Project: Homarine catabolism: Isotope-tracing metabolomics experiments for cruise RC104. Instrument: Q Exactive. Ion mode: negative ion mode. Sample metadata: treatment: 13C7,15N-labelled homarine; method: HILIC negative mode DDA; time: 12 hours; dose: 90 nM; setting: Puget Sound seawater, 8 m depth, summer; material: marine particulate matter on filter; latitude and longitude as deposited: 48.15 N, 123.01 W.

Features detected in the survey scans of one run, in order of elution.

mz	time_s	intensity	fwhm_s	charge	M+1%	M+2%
150.0299	834	1.9e4	41	-	-	-
201.0774	834	1.6e4	8	-	-	-
203.9284	834	1.3e4	13	-	-	-
291.8687	836	3.2e4	5	-	-	-
204.9125	836	1.7e4	38	-	-	-
427.8097	836	1.5e4	16	-	-	-
61.1147	837	5.9e4	8	-	-	-
211.2802	837	3.4e4	13	-	-	-
272.9242	837	3.2e4	52	-	-	-
324.8546	837	3.0e4	7	-	-	-
286.8884	837	2.4e4	21	-	-	-
261.8911	837	2.2e4	25	-	-	-
282.9030	837	1.6e4	24	-	-	-
316.8658	837	1.5e4	29	-	-	-
156.0557	837	1.4e4	10	-	-	-
277.8894	837	1.4e4	39	-	-	-
162.9591	839	4.0e4	100	-	-	-
252.8922	839	3.3e4	40	-	-	-
136.8620	839	1.6e4	21	-	-	-
157.0106	839	1.5e4	24	-	-	-
254.9260	839	1.4e4	35	-	-	-
215.0822	840	1.8e4	21	-	-	-
160.9485	840	1.5e4	33	-	-	-
141.9653	841	2.0e4	88	-	-	-
264.8997	841	1.8e4	8	-	-	-
61.0021	841	1.5e4	8	-	-	-
235.9043	841	1.4e4	30	-	-	-
172.9162	842	3.0e4	94	-	-	-
215.9932	842	2.4e4	60	-	-	-
386.8358	842	2.0e4	10	-	-	-
362.8549	842	1.8e4	53	-	-	-
347.8589	842	1.8e4	51	-	-	-
244.9032	843	4.5e4	22	-	-	-
131.0352	843	4.4e4	7	-	-	-
133.0315	843	2.7e4	71	-	-	-
92.9661	843	2.6e4	24	-	-	-
166.9565	843	2.5e4	70	-	-	-
139.9745	843	1.4e4	39	-	-	-
280.9054	845	7.2e4	99	-	-	-
206.9519	845	4.5e4	101	-	-	-
283.8798	845	2.2e4	23	-	-	-
344.8509	845	2.0e4	56	-	-	-
190.9513	845	1.8e4	52	-	-	-
247.9117	845	1.7e4	20	-	-	-
132.0291	845	1.7e4	7	-	-	-
142.9798	845	1.3e4	30	-	-	-
144.9744	846	4.0e4	62	-	-	-
212.0171	846	3.9e4	46	-	-	-
327.8629	846	3.0e4	44	-	-	-
114.0184	846	2.9e4	16	-	-	-
134.9808	846	2.4e4	70	-	-	-
110.0428	846	2.0e4	27	-	-	-
285.8779	846	2.0e4	14	-	-	-
140.0455	846	1.9e4	18	-	-	-
120.0191	846	1.8e4	14	-	-	-
220.9159	846	1.6e4	38	-	-	-
180.9573	848	7.4e4	98	-	-	-
148.1121	848	4.4e4	196	-	-	-
253.9023	848	3.2e4	22	-	-	-
228.0696	848	1.8e4	58	-	-	-
120.9711	848	1.5e4	27	-	-	-
330.8586	848	1.5e4	34	-	-	-
75.9933	849	4.7e4	196	-	-	-
149.9617	849	3.3e4	107	-	-	-
303.8763	849	1.3e4	17	-	-	-
222.9294	850	7.2e4	106	-	-	-
328.8792	850	2.2e4	22	-	-	-
216.0761	850	1.4e4	18	-	-	-
174.0664	850	1.3e4	13	-	-	-
238.9073	851	2.9e4	74	-	-	-
296.8829	851	2.6e4	65	-	-	-
198.9555	851	1.7e4	93	-	-	-
215.0822	851	1.4e4	23	-	-	-
117.0194	851	1.3e4	6	-	-	-
145.0509	853	1.1e5	12	-	-	-
211.2801	853	3.7e4	23	-	-	-
216.0885	853	1.7e4	32	-	-	-
110.0235	853	1.3e4	24	-	-	-
98.0235	854	4.9e4	48	-	-	-
322.8621	854	4.0e4	91	-	-	-
241.8949	854	3.6e4	53	-	-	-
150.9585	854	3.5e4	68	-	-	-
380.8527	854	2.8e4	45	-	-	-
168.9602	854	1.3e4	35	-	-	-
164.9385	855	1.0e5	108	-	-	-
61.0166	855	3.1e4	16	-	-	-
101.0344	855	2.8e4	66	-	-	-
302.8655	855	2.4e4	43	-	-	-
388.8340	855	2.2e4	45	-	-	-
136.8620	855	1.7e4	19	-	-	-
224.9069	855	1.3e4	9	-	-	-
188.9536	856	8.5e4	103	-	-	-
262.9073	856	5.5e4	65	-	-	-
121.0283	856	3.0e4	6	-	-	-
211.9171	856	2.8e4	80	-	-	-
76.9867	856	1.6e4	19	-	-	-
274.8810	858	2.9e4	21	-	-	-
249.8837	858	2.6e4	10	-	-	-
224.9272	858	1.7e4	9	-	-	-
288.8866	858	1.5e4	13	-	-	-
352.8395	858	1.4e4	20	-	-	-
211.0666	858	1.3e4	27	-	-	-
212.0544	859	8.9e4	27	-	-	-
94.9630	859	5.6e4	40	-	-	-
282.8696	859	3.1e4	16	-	-	-
259.0223	860	4.4e4	26	-	-	-
665.2151	860	1.6e4	29	-	-	-
145.0509	861	1.0e5	11	-	-	-
94.9917	861	9.6e4	63	-	-	-
138.0662	861	4.8e4	14	-	-	-
172.9163	861	2.8e4	10	-	-	-
338.8958	861	2.2e4	57	-	-	-
142.9621	861	1.9e4	89	-	-	-
133.0396	861	1.6e4	16	-	-	-
212.1329	863	2.8e4	10	-	-	-
256.9108	863	2.5e4	11	-	-	-
188.9386	864	2.5e4	47	-	-	-
239.1398	864	1.3e4	26	-	-	-
212.0935	866	8.0e4	8	-	-	-
192.9094	868	1.0e5	5	-	-	-
226.8852	868	5.5e4	5	-	-	-
176.9317	868	5.2e4	5	-	-	-
158.9336	868	4.4e4	5	-	-	-
258.8818	868	3.7e4	5	-	-	-
118.0035	868	1.6e4	9	-	-	-
149.0082	869	5.0e4	7	-	-	-
238.8908	869	3.3e4	6	-	-	-
212.0258	869	1.7e4	30	-	-	-
138.9696	870	5.5e4	5	-	-	-
336.8590	870	3.7e4	5	-	-	-
109.0759	870	2.3e4	11	-	-	-
141.0003	871	9.6e4	60	-	-	-
122.0348	875	8.1e4	6	-	-	-
178.9119	883	1.1e5	22	-	-	-
194.8767	886	1.1e5	17	-	-	-
95.9511	888	1.1e5	14	-	-	-
141.0005	888	1.1e5	14	-	-	-
100.9538	890	1.1e5	9	-	-	-
110.0347	894	9.8e4	10	-	-	-
111.0552	894	8.9e4	14	-	-	-
99.0188	894	8.2e4	11	-	-	-
91.0209	896	1.1e5	7	-	-	-
159.0667	897	9.4e4	8	-	-	-
186.0778	897	9.3e4	5	-	-	-
162.0664	897	8.3e4	7	-	-	-
147.0667	898	7.3e4	10	-	-	-
63.9995	898	6.0e4	17	-	-	-
215.0094	899	6.8e4	147	-	-	-
154.9125	899	3.8e4	16	-	-	-
283.6361	900	5.1e4	454	-	-	-
148.1122	901	5.9e4	11	-	-	-
283.6314	901	3.3e4	17	-	-	-
134.9149	903	4.2e4	7	-	-	-
134.9602	905	2.4e4	7	-	-	-
212.8735	906	4.1e4	12	-	-	-
61.0143	906	3.5e4	6	-	-	-
87.0075	906	2.9e4	8	-	-	-
61.1150	907	1.1e5	7	-	-	-
412.8441	907	2.7e4	6	-	-	-
164.0456	908	2.1e4	10	-	-	-
284.2676	908	1.9e4	7	-	-	-
336.8589	910	3.3e4	12	-	-	-
138.9366	910	2.4e4	16	-	-	-
176.0822	910	1.7e4	8	-	-	-
234.8699	910	1.3e4	14	-	-	-
450.7911	911	4.8e4	10	-	-	-
352.8237	911	4.4e4	16	-	-	-
121.0283	911	3.8e4	23	-	-	-
434.8136	911	2.1e4	9	-	-	-
368.7887	911	1.9e4	18	-	-	-
336.8462	912	1.9e4	18	-	-	-
254.8563	913	7.3e4	26	-	-	-
238.8785	913	3.1e4	25	-	-	-
288.8320	913	2.1e4	25	-	-	-
272.8544	913	2.1e4	26	-	-	-
374.8059	913	1.7e4	18	-	-	-
133.0132	913	1.4e4	11	-	-	-
106.9425	915	3.7e4	7	-	-	-
488.7380	915	1.8e4	8	-	-	-
115.0388	915	1.7e4	9	-	-	-
125.8991	915	1.7e4	71	-	-	-
260.8734	915	1.4e4	15	-	-	-
61.1148	916	3.8e4	8	-	-	-
212.1329	916	3.0e4	17	-	-	-
212.0255	916	1.4e4	27	-	-	-
374.7930	916	1.4e4	7	-	-	-
151.0504	916	1.3e4	18	-	-	-
131.0352	917	7.5e4	8	-	-	-
210.9075	917	4.2e4	57	-	-	-
94.0286	917	2.8e4	13	-	-	-
238.8912	917	2.7e4	25	-	-	-
190.0727	917	2.6e4	21	-	-	-
161.0461	917	2.4e4	20	-	-	-
328.8244	917	1.7e4	41	-	-	-
312.8469	917	1.7e4	20	-	-	-
61.0010	919	7.9e4	7	-	-	-
226.8852	919	6.0e4	54	-	-	-
212.0186	919	3.7e4	21	-	-	-
133.0397	919	2.9e4	15	-	-	-
201.0775	919	1.6e4	9	-	-	-
